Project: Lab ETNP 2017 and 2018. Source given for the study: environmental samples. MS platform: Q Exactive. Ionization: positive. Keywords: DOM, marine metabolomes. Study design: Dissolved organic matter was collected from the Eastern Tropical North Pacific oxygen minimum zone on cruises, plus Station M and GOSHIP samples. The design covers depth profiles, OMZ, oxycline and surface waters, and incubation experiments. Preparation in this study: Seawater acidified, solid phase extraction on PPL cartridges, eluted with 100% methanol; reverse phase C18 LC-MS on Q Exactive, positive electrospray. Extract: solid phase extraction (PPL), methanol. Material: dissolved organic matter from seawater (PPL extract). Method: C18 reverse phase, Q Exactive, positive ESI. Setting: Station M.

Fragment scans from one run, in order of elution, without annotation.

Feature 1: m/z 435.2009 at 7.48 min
93.070	644
107.086	715
121.101	617
143.086	607
173.096	641
311.165	661
339.160	778
357.170	727
403.182	616
417.187	999

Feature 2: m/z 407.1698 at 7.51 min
131.118	141
241.124	120
283.170	123
301.144	125
329.138	152
329.175	137
357.170	122
375.138	122
389.199	200
407.168	999

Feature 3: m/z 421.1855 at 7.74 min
93.070	207
95.049	90
107.086	92
109.065	106
119.086	92
241.123	92
255.138	111
389.158	93
403.167	130
421.183	999

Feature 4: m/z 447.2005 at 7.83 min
107.086	180
109.065	108
119.085	121
121.101	102
133.101	113
147.081	101
161.096	109
415.176	131
429.182	117
447.205	999

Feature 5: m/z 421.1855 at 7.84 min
93.070	108
95.049	102
95.086	103
119.085	112
145.102	113
283.133	126
343.152	110
389.154	98
403.169	125
421.183	999

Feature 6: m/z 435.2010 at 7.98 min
93.070	122
95.049	151
107.086	148
109.065	153
119.086	125
145.101	126
161.096	129
297.149	133
417.184	142
435.206	999

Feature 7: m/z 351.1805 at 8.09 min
145.101	284
157.101	297
213.128	302
245.155	277
255.138	294
259.133	326
273.149	408
287.165	288
333.170	508
351.184	999

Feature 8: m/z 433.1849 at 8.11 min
93.070	75
95.086	83
105.070	92
107.086	96
109.065	82
119.086	118
121.101	78
133.102	76
415.215	130
433.180	999

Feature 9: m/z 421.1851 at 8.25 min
95.085	109
107.086	125
119.086	116
149.096	116
157.101	117
171.117	114
343.192	114
389.201	122
403.216	152
421.179	999

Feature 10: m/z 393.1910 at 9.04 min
119.086	176
133.101	150
145.102	150
157.102	164
187.113	167
213.129	154
255.138	195
315.160	221
375.175	182
393.189	999

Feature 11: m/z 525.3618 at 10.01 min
81.070	54
91.054	57
93.070	60
95.085	68
107.086	59
109.101	53
119.086	72
121.101	55
145.101	55
525.362	999

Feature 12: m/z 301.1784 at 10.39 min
81.070	134
95.086	105
109.101	92
111.044	140
129.055	101
145.102	80
227.143	84
241.159	78
269.154	112
301.179	999

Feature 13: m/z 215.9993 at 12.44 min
87.977	999
134.071	45
173.989	627
175.098	80

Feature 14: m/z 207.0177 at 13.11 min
115.964	999
116.972	71
133.975	432
156.991	101
165.991	82
184.002	147

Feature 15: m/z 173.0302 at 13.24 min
90.903	53
99.003	103
122.019	594
131.930	32
132.004	143
149.941	132
150.014	999
173.030	44
